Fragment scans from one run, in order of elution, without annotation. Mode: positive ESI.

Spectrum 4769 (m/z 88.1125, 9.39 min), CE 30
56.050; 5 / 68.050; 2 / 69.071; 3 / 70.066; 100 / 72.082; 3 / 72.999; 9

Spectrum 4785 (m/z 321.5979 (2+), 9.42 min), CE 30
76.022; 8 / 91.055; 12 / 114.038; 21 / 160.043; 100 / 161.046; 6 / 162.022; 14 / 176.072; 7 / 179.049; 15 / 217.064; 13 / 218.059; 23 / 220.042; 8 / 233.059; 20 / 290.096; 8 / 336.101; 12

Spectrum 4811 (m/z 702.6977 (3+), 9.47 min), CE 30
166.086; 100 / 201.087; 28 / 237.124; 30 / 272.088; 47 / 290.100; 56 / 385.137; 29 / 403.138; 26 / 682.375; 25 / 864.464; 26 / 993.518; 25 / 1106.587; 27 / 1235.660; 29 / 1363.721; 37 / 1364.722; 27

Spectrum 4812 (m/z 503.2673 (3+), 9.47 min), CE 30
110.072; 100 / 120.081; 19 / 129.102; 64 / 209.140; 15 / 237.135; 39 / 269.162; 69 / 325.037; 11 / 362.411; 12 / 368.232; 14 / 735.029; 11 / 772.076; 12 / 880.426; 12 / 899.384; 17 / 940.277; 11

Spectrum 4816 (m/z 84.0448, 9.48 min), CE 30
53.039; 1 / 55.055; 26 / 56.050; 21 / 56.966; 1 / 67.056; 1 / 71.085; 2 / 71.952; 1 / 84.045; 100

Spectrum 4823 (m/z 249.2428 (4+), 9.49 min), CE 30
70.948; 8 / 128.952; 5 / 140.144; 100 / 141.147; 11 / 161.097; 20 / 204.140; 13 / 302.280; 15 / 358.344; 21 / 358.845; 11 / 464.417; 25 / 465.425; 10 / 576.546; 16 / 577.544; 5 / 603.561; 7

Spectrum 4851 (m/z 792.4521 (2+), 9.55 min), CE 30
143.118; 61 / 171.114; 55 / 203.140; 36 / 212.103; 99 / 313.151; 57 / 646.864; 52 / 647.368; 36 / 723.449; 35 / 794.481; 92 / 893.551; 100 / 894.543; 36 / 962.570; 37 / 980.573; 51 / 1081.624; 46

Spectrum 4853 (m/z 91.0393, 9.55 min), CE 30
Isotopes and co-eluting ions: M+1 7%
56.048; 5 / 56.981; 6 / 58.034; 10 / 59.031; 52 / 63.096; 6 / 65.039; 10 / 72.082; 100 / 73.046; 30 / 77.041; 30

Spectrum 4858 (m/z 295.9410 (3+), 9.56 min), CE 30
70.101; 7 / 140.144; 100 / 141.147; 9 / 201.863; 5 / 236.879; 13 / 250.894; 11 / 254.889; 14 / 268.903; 13 / 281.912; 5 / 364.838; 9 / 445.375; 5 / 477.408; 9 / 575.508; 7 / 589.526; 13

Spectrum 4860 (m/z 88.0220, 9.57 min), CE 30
56.050; 4 / 60.082; 2 / 68.050; 2 / 69.071; 8 / 70.066; 100 / 72.999; 10

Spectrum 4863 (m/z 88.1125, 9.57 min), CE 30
56.050; 4 / 60.082; 3 / 68.050; 3 / 69.071; 3 / 70.066; 100 / 71.069; 2 / 72.045; 5 / 72.999; 10

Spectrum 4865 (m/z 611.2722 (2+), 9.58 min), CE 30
86.097; 100 / 110.072; 15 / 143.119; 18 / 171.113; 27 / 228.134; 55 / 241.076; 9 / 253.092; 14 / 299.174; 11 / 313.225; 12 / 356.102; 10 / 427.136; 9 / 505.204; 15 / 679.240; 9 / 881.326; 9

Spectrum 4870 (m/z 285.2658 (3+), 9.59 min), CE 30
70.020; 7 / 83.086; 5 / 84.081; 4 / 123.080; 4 / 140.144; 100 / 141.147; 9 / 357.829; 10 / 358.330; 6 / 445.375; 8 / 463.384; 9 / 557.506; 5 / 558.506; 5 / 575.510; 13 / 576.519; 4

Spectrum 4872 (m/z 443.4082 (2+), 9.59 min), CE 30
140.144; 100 / 141.147; 6 / 152.057; 2 / 443.411; 2 / 463.384; 3 / 557.493; 2 / 575.509; 3 / 584.504; 5 / 602.522; 11 / 696.637; 6 / 697.641; 3 / 714.657; 12 / 715.651; 5 / 746.675; 6

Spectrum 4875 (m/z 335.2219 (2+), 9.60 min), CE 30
70.066; 13 / 80.055; 17 / 89.060; 74 / 91.055; 10 / 102.068; 12 / 116.071; 15 / 124.081; 12 / 133.086; 52 / 173.081; 12 / 177.113; 10 / 189.070; 15 / 217.064; 100 / 220.042; 26 / 317.094; 13

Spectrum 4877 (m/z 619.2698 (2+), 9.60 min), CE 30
86.097; 100 / 110.072; 8 / 143.117; 14 / 166.087; 6 / 171.114; 20 / 200.139; 6 / 228.134; 46 / 241.076; 6 / 253.091; 9 / 313.225; 6 / 505.204; 11 / 608.215; 6 / 833.321; 9 / 1060.429; 9

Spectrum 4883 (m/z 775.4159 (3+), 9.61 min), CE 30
225.122; 72 / 243.134; 49 / 859.421; 75 / 860.431; 29 / 864.437; 50 / 864.928; 32 / 920.971; 72 / 921.472; 56 / 921.975; 37 / 985.016; 100 / 985.512; 69 / 986.017; 25 / 1041.557; 52 / 1042.061; 47

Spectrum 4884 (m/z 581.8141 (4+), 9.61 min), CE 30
225.125; 85 / 242.184; 36 / 243.134; 86 / 247.131; 35 / 415.209; 43 / 627.348; 100 / 627.676; 90 / 698.848; 35 / 699.356; 48 / 783.910; 51 / 789.413; 44 / 789.897; 41 / 833.937; 34 / 853.460; 35

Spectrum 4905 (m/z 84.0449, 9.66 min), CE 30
55.055; 26 / 56.050; 20 / 71.952; 1 / 84.045; 100

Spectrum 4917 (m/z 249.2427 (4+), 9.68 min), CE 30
71.669; 5 / 83.086; 5 / 140.144; 100 / 141.147; 7 / 161.097; 14 / 204.137; 12 / 302.280; 14 / 358.343; 20 / 358.845; 8 / 464.418; 21 / 465.416; 8 / 576.545; 15 / 577.544; 7 / 603.561; 6

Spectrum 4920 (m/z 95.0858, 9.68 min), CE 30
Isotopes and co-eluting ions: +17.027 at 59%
55.055; 17 / 67.055; 89 / 93.071; 15 / 95.086; 100

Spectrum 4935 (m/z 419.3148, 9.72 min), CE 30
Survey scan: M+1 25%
57.071; 43 / 71.086; 100 / 72.089; 2 / 85.102; 54 / 149.023; 83 / 150.027; 4 / 167.035; 3 / 169.085; 3

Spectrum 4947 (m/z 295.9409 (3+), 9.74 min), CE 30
140.144; 100 / 141.147; 8 / 218.868; 5 / 226.894; 5 / 236.879; 17 / 250.895; 15 / 254.888; 17 / 268.902; 17 / 281.912; 6 / 364.831; 7 / 445.375; 6 / 477.405; 11 / 557.506; 6 / 589.527; 13

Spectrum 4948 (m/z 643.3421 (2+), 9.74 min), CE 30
129.102; 13 / 130.065; 6 / 159.091; 9 / 169.133; 100 / 197.128; 27 / 216.136; 15 / 312.156; 43 / 397.246; 7 / 425.241; 6 / 520.266; 7 / 630.324; 13 / 717.361; 6 / 774.401; 8 / 1089.542; 8

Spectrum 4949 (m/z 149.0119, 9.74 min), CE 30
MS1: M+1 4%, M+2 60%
72.060; 34 / 84.960; 100 / 105.935; 33 / 111.023; 21 / 139.020; 23

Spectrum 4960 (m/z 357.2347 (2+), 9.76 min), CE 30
57.071; 6 / 71.086; 6 / 73.029; 7 / 80.055; 18 / 85.102; 5 / 87.044; 7 / 89.060; 100 / 102.068; 20 / 117.074; 5 / 124.081; 13 / 133.086; 78 / 155.098; 9 / 177.113; 23 / 263.021; 6

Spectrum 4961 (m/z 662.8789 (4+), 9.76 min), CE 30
199.109; 29 / 245.186; 39 / 366.217; 34 / 470.756; 38 / 479.259; 38 / 552.791; 32 / 609.809; 59 / 610.325; 49 / 610.826; 29 / 731.410; 86 / 732.409; 29 / 759.416; 100 / 760.408; 34 / 887.530; 51

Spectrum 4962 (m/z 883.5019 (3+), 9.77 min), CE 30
185.164; 30 / 245.186; 24 / 470.253; 24 / 609.809; 76 / 610.325; 40 / 659.357; 29 / 701.378; 33 / 731.413; 54 / 759.408; 100 / 760.408; 32 / 887.530; 33 / 1087.634; 49 / 1200.742; 25 / 1218.618; 24

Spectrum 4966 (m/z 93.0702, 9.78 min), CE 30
53.040; 64 / 56.898; 11 / 61.029; 65 / 77.040; 16 / 91.055; 100 / 93.071; 72

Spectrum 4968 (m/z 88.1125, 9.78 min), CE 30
56.050; 3 / 60.082; 2 / 69.071; 4 / 70.066; 100 / 71.050; 2 / 72.082; 3 / 72.999; 10

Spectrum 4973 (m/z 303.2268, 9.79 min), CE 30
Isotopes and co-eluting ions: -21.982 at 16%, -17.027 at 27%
58.066; 7 / 97.065; 10 / 111.117; 16 / 113.060; 12 / 125.060; 10 / 169.085; 14 / 184.170; 19 / 195.138; 12 / 205.123; 11 / 209.117; 9 / 223.133; 40 / 240.160; 60 / 241.143; 100 / 242.148; 13

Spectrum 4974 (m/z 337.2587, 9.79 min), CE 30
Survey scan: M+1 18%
292.201; 100 / 293.204; 10

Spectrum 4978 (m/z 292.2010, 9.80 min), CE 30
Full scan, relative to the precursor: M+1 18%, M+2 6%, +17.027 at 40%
57.071; 2 / 58.066; 1 / 115.075; 1 / 125.071; 1 / 126.055; 1 / 149.023; 1 / 208.145; 1 / 209.129; 14 / 210.134; 1 / 218.129; 6 / 274.191; 3 / 292.201; 100

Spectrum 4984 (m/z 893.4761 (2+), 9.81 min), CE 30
185.165; 50 / 213.160; 28 / 216.097; 27 / 270.107; 56 / 389.184; 53 / 417.172; 32 / 1123.647; 100 / 1124.648; 54 / 1145.613; 49 / 1146.603; 30 / 1151.633; 64 / 1152.677; 34 / 1420.764; 33 / 1539.848; 28

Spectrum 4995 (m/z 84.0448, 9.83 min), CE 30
55.055; 26 / 56.050; 23 / 67.055; 1 / 71.952; 1 / 84.045; 100

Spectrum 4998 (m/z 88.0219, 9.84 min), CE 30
56.050; 4 / 60.082; 2 / 68.050; 2 / 69.071; 8 / 70.066; 100 / 72.999; 9

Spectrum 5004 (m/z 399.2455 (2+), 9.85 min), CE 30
58.066; 17 / 69.034; 27 / 87.045; 27 / 89.060; 100 / 99.044; 16 / 111.044; 13 / 122.065; 9 / 129.055; 7 / 133.086; 60 / 140.144; 18 / 144.079; 9 / 155.071; 11 / 166.091; 14 / 177.113; 13

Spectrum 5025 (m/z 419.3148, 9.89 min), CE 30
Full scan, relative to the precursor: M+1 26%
57.071; 40 / 71.086; 100 / 85.102; 55 / 127.149; 3 / 149.023; 74 / 150.027; 2 / 167.035; 3

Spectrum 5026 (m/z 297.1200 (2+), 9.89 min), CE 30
58.066; 100 / 71.687; 22 / 86.061; 46 / 133.065; 18 / 140.144; 62 / 165.546; 41 / 174.553; 31 / 187.560; 58 / 209.574; 36 / 233.070; 26 / 277.095; 28 / 283.065; 21 / 299.061; 22 / 321.122; 25

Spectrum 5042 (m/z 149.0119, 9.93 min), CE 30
72.059; 30 / 84.961; 100 / 85.922; 18 / 89.086; 20 / 105.936; 22 / 111.024; 27

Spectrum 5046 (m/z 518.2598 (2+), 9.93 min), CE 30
72.082; 12 / 86.097; 12 / 129.102; 83 / 130.065; 27 / 132.080; 21 / 136.076; 41 / 159.091; 100 / 170.061; 60 / 226.154; 97 / 260.195; 26 / 285.087; 21 / 357.252; 71 / 400.117; 20 / 535.180; 22

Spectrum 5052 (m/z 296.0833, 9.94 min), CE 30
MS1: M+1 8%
58.066; 16 / 59.050; 3 / 123.080; 2 / 140.144; 9 / 158.117; 3 / 201.863; 2 / 237.034; 12 / 255.047; 4 / 278.073; 100 / 279.078; 6 / 296.086; 59

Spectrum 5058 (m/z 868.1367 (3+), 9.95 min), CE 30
186.124; 27 / 230.115; 100 / 242.151; 42 / 341.146; 55 / 358.169; 72 / 471.261; 23 / 472.240; 85 / 473.245; 26 / 906.478; 27 / 1005.561; 32 / 1104.631; 47 / 1105.609; 35 / 1575.838; 28 / 1576.855; 29

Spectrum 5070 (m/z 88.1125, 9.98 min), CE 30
56.050; 5 / 60.082; 3 / 68.050; 2 / 69.071; 4 / 70.066; 100 / 71.069; 3 / 72.082; 3 / 72.999; 9

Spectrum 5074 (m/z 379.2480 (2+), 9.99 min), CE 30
58.066; 5 / 70.100; 9 / 73.029; 7 / 80.055; 17 / 87.045; 9 / 89.061; 100 / 102.068; 21 / 124.081; 13 / 131.070; 4 / 133.087; 68 / 146.094; 6 / 155.099; 12 / 177.113; 17 / 345.156; 4

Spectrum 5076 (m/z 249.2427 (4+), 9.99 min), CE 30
109.103; 9 / 140.144; 100 / 141.147; 14 / 161.096; 26 / 204.140; 20 / 224.027; 8 / 235.962; 6 / 302.285; 13 / 358.343; 14 / 358.845; 9 / 464.419; 25 / 576.545; 11 / 577.544; 8 / 603.561; 8

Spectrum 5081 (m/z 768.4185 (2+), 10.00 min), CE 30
129.102; 6 / 183.150; 7 / 195.114; 6 / 211.145; 13 / 308.197; 10 / 330.200; 11 / 341.147; 15 / 426.241; 7 / 427.254; 100 / 428.254; 24 / 454.232; 14 / 543.276; 9 / 551.278; 8 / 656.365; 10

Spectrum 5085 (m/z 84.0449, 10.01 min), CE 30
53.003; 1 / 55.055; 30 / 56.050; 21 / 71.952; 1 / 84.045; 100

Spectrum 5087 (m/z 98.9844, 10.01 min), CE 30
55.055; 1 / 71.050; 1 / 81.071; 1 / 83.086; 1 / 98.985; 100

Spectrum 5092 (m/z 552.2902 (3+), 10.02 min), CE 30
120.081; 100 / 129.103; 19 / 209.141; 9 / 223.155; 6 / 233.164; 38 / 237.135; 22 / 251.151; 8 / 269.162; 50 / 570.785; 9 / 625.385; 8 / 800.317; 7 / 880.426; 7 / 899.386; 9 / 931.423; 10

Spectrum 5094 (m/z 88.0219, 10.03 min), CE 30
56.050; 4 / 60.082; 3 / 69.071; 9 / 70.066; 100 / 72.999; 10

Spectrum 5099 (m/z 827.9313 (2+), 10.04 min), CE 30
120.081; 26 / 129.103; 80 / 233.164; 33 / 237.135; 38 / 251.152; 24 / 269.163; 100 / 488.319; 22 / 800.314; 19 / 899.381; 23 / 931.425; 15 / 1167.548; 21 / 1168.532; 14 / 1287.627; 14 / 1386.693; 14

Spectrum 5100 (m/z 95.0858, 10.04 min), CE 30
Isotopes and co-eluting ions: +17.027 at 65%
54.076; 9 / 55.055; 13 / 63.967; 9 / 67.055; 56 / 68.050; 10 / 80.921; 8 / 93.071; 10 / 95.086; 100

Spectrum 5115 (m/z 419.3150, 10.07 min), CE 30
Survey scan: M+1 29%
57.071; 45 / 71.086; 100 / 72.090; 3 / 85.102; 53 / 97.065; 3 / 149.023; 78 / 150.027; 4 / 167.033; 3

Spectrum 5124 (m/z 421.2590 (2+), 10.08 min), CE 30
69.034; 26 / 71.086; 78 / 72.090; 16 / 85.102; 40 / 86.105; 18 / 87.045; 26 / 89.061; 100 / 99.044; 21 / 111.044; 10 / 133.087; 56 / 149.023; 42 / 150.027; 22 / 155.071; 12 / 177.113; 13

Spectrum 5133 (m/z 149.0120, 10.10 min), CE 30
84.960; 100 / 89.992; 13 / 105.935; 13 / 111.024; 17 / 121.101; 19 / 139.018; 14

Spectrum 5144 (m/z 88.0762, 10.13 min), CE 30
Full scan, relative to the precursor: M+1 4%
56.050; 2 / 69.071; 2 / 70.066; 27 / 72.999; 3 / 88.076; 100

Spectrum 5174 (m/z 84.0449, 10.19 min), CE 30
53.039; 1 / 55.055; 34 / 56.050; 20 / 84.045; 100

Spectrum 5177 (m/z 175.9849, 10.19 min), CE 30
74.938; 4 / 84.961; 11 / 88.022; 100 / 89.026; 4 / 114.957; 26 / 115.964; 13 / 116.972; 12 / 117.980; 21 / 130.033; 95 / 131.036; 6 / 132.967; 10 / 143.959; 5 / 161.009; 4 / 161.969; 7

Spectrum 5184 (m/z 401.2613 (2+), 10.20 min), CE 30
73.030; 6 / 80.055; 12 / 87.045; 7 / 88.076; 4 / 89.060; 100 / 90.064; 4 / 102.068; 15 / 111.073; 3 / 124.081; 17 / 133.086; 74 / 146.094; 5 / 155.099; 6 / 177.113; 23 / 221.139; 3

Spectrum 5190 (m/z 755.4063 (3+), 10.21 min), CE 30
202.994; 10 / 233.831; 12 / 235.146; 100 / 285.159; 18 / 337.672; 12 / 459.791; 11 / 470.369; 10 / 745.922; 14 / 1002.038; 15 / 1133.609; 18 / 1304.086; 15 / 1620.180; 14 / 2255.286; 16

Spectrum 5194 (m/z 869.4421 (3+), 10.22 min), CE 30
518.278; 74 / 519.277; 33 / 554.272; 63 / 554.769; 45 / 562.783; 70 / 563.279; 75 / 568.271; 33 / 619.319; 30 / 677.349; 31 / 761.404; 38 / 1183.642; 45 / 1254.662; 36 / 1341.691; 100 / 1342.706; 54

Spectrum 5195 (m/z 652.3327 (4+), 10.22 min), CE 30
518.280; 98 / 554.273; 86 / 554.769; 46 / 562.774; 61 / 568.271; 40 / 619.319; 64 / 631.662; 44 / 631.994; 71 / 677.349; 97 / 677.684; 100 / 710.701; 45 / 761.404; 43 / 1016.021; 47 / 1211.588; 50

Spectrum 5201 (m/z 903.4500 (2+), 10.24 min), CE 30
129.103; 100 / 242.149; 14 / 337.224; 23 / 355.236; 18 / 950.477; 7 / 1277.607; 46 / 1278.605; 26 / 1364.625; 20 / 1365.631; 11 / 1451.682; 60 / 1452.676; 37 / 1453.675; 10 / 1564.745; 17 / 1565.743; 13

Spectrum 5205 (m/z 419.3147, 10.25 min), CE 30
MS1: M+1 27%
57.071; 41 / 71.086; 100 / 72.090; 3 / 85.102; 53 / 149.023; 79 / 150.027; 3 / 167.035; 3

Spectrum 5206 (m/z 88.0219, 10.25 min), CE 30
56.050; 4 / 60.082; 3 / 68.050; 3 / 69.071; 7 / 70.066; 100 / 72.999; 11

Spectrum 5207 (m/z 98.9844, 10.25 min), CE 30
51.040; 1 / 55.055; 1 / 56.050; 1 / 58.029; 1 / 59.009; 1 / 70.066; 1 / 71.050; 1 / 71.911; 1 / 81.070; 1 / 83.086; 1 / 98.985; 100

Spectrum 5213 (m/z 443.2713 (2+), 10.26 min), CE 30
69.034; 21 / 70.082; 7 / 71.798; 12 / 87.045; 30 / 88.076; 11 / 89.060; 100 / 99.044; 16 / 111.044; 12 / 133.086; 61 / 140.144; 29 / 155.069; 8 / 169.087; 8 / 177.113; 14 / 696.436; 8

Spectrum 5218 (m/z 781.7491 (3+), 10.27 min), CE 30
203.140; 61 / 265.117; 47 / 293.112; 100 / 313.149; 44 / 710.392; 58 / 710.899; 43 / 745.918; 52 / 746.399; 55 / 859.443; 45 / 868.453; 94 / 868.963; 80 / 869.478; 38 / 1178.675; 92 / 1179.663; 68

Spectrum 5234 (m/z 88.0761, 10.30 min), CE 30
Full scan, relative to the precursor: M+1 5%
56.050; 1 / 60.082; 1 / 69.071; 2 / 70.066; 26 / 72.045; 1 / 72.999; 3 / 88.076; 100

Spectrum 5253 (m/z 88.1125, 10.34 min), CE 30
56.050; 4 / 60.081; 3 / 68.050; 2 / 69.071; 3 / 70.066; 100 / 71.069; 2 / 72.045; 3 / 72.999; 10

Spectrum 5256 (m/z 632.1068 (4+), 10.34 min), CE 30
283.178; 25 / 298.141; 43 / 562.291; 100 / 563.306; 25 / 661.369; 66 / 663.877; 39 / 664.380; 30 / 744.398; 28 / 774.441; 42 / 930.528; 83 / 931.560; 38 / 1029.610; 27 / 1326.754; 48 / 1327.763; 27

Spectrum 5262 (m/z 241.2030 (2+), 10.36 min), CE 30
58.066; 100 / 81.071; 15 / 95.086; 5 / 109.101; 5 / 113.060; 5 / 121.101; 7 / 123.117; 34 / 135.118; 5 / 140.144; 8 / 183.103; 7 / 223.133; 5 / 241.204; 35 / 342.261; 83 / 343.266; 15

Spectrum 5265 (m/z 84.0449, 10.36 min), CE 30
53.039; 1 / 55.055; 31 / 56.050; 21 / 67.055; 1 / 71.953; 1 / 84.045; 100

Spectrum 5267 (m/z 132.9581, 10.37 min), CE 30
56.943; 8 / 72.938; 3 / 74.954; 3 / 86.097; 4 / 88.022; 15 / 88.969; 4 / 90.948; 6 / 91.055; 2 / 93.071; 9 / 104.963; 9 / 105.071; 100 / 106.074; 3 / 118.942; 4

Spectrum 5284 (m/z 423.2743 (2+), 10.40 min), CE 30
73.029; 6 / 80.055; 12 / 87.045; 13 / 89.060; 100 / 102.068; 19 / 124.080; 12 / 133.086; 72 / 134.090; 4 / 146.094; 7 / 155.099; 11 / 177.113; 24 / 221.139; 3 / 294.704; 3 / 403.099; 3

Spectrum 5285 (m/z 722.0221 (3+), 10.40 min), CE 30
201.123; 56 / 213.088; 67 / 247.127; 74 / 276.169; 100 / 341.147; 33 / 363.204; 38 / 697.344; 38 / 697.850; 32 / 787.398; 33 / 803.893; 35 / 867.415; 48 / 1031.493; 45 / 1118.521; 39 / 1331.580; 36

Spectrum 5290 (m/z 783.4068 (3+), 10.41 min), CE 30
197.128; 47 / 201.087; 31 / 243.134; 100 / 272.088; 36 / 290.099; 54 / 385.138; 43 / 403.141; 58 / 516.235; 40 / 935.994; 32 / 957.009; 34 / 957.516; 40 / 971.008; 54 / 971.524; 47 / 972.014; 30

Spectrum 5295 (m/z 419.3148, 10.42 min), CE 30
57.071; 40 / 71.086; 100 / 72.090; 2 / 85.102; 51 / 149.023; 82 / 150.027; 4 / 167.033; 4

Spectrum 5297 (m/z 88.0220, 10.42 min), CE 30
56.050; 4 / 60.082; 2 / 68.050; 3 / 69.071; 6 / 70.066; 100 / 72.999; 8

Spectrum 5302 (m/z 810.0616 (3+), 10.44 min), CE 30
197.129; 49 / 201.087; 33 / 243.134; 100 / 272.089; 35 / 277.121; 41 / 290.097; 46 / 385.139; 33 / 403.141; 45 / 516.238; 33 / 926.992; 25 / 962.003; 26 / 962.513; 26 / 962.995; 25 / 1036.032; 22

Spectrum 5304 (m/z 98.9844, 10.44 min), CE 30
70.066; 1 / 71.050; 2 / 83.086; 1 / 98.985; 100

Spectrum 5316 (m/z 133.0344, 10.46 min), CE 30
56.943; 11 / 72.938; 5 / 74.953; 5 / 86.097; 4 / 88.022; 17 / 88.969; 4 / 90.948; 6 / 93.071; 9 / 104.963; 13 / 105.071; 100 / 106.074; 4 / 118.943; 7

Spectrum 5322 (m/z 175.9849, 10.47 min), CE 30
59.050; 5 / 84.960; 11 / 88.022; 100 / 89.025; 3 / 98.960; 3 / 114.957; 23 / 115.964; 13 / 116.973; 11 / 117.980; 21 / 130.033; 89 / 131.036; 4 / 132.967; 8 / 143.958; 4 / 161.971; 6

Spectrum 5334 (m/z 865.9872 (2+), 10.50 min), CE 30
120.080; 50 / 203.140; 36 / 212.104; 93 / 219.114; 88 / 230.115; 39 / 313.152; 41 / 318.184; 42 / 400.183; 47 / 594.399; 42 / 941.563; 78 / 942.551; 43 / 1040.597; 100 / 1041.621; 48 / 1228.687; 49

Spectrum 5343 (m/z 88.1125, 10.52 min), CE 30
55.055; 2 / 56.050; 4 / 60.082; 3 / 69.071; 4 / 70.066; 100 / 71.050; 2 / 72.082; 3 / 72.999; 9

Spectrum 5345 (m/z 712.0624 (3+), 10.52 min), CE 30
173.092; 42 / 197.092; 100 / 201.087; 40 / 215.103; 69 / 240.135; 40 / 268.131; 97 / 286.138; 64 / 302.135; 44 / 415.185; 49 / 562.318; 35 / 810.964; 47 / 811.467; 36 / 854.428; 38 / 861.005; 35

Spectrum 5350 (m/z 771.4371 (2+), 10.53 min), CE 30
169.133; 91 / 197.128; 95 / 211.145; 15 / 302.170; 100 / 903.499; 22 / 931.489; 34 / 1002.561; 57 / 1003.585; 30 / 1030.563; 52 / 1031.567; 26 / 1212.728; 81 / 1213.729; 47 / 1240.722; 44 / 1241.718; 29

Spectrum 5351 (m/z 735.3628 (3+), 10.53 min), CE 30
209.092; 76 / 212.091; 37 / 216.096; 51 / 226.119; 100 / 244.130; 50 / 246.146; 49 / 359.155; 43 / 462.166; 39 / 814.385; 85 / 814.900; 58 / 864.442; 39 / 1324.694; 41 / 1341.673; 89 / 1342.710; 58

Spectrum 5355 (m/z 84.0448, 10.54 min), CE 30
53.039; 1 / 55.055; 29 / 56.050; 22 / 68.025; 1 / 70.037; 4 / 71.952; 1 / 84.045; 100

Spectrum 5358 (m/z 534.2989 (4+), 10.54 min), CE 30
173.092; 100 / 183.114; 51 / 201.087; 58 / 215.103; 63 / 240.134; 67 / 249.925; 44 / 467.719; 45 / 620.006; 49 / 965.636; 49 / 967.489; 55

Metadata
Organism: Homo sapiens
MS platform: Agilent 6545 QTOF
Genotype: control (empty vector)
Material: breast cancer cells
Strain: MDA-MB-231
Extract: 80% methanol
Sample: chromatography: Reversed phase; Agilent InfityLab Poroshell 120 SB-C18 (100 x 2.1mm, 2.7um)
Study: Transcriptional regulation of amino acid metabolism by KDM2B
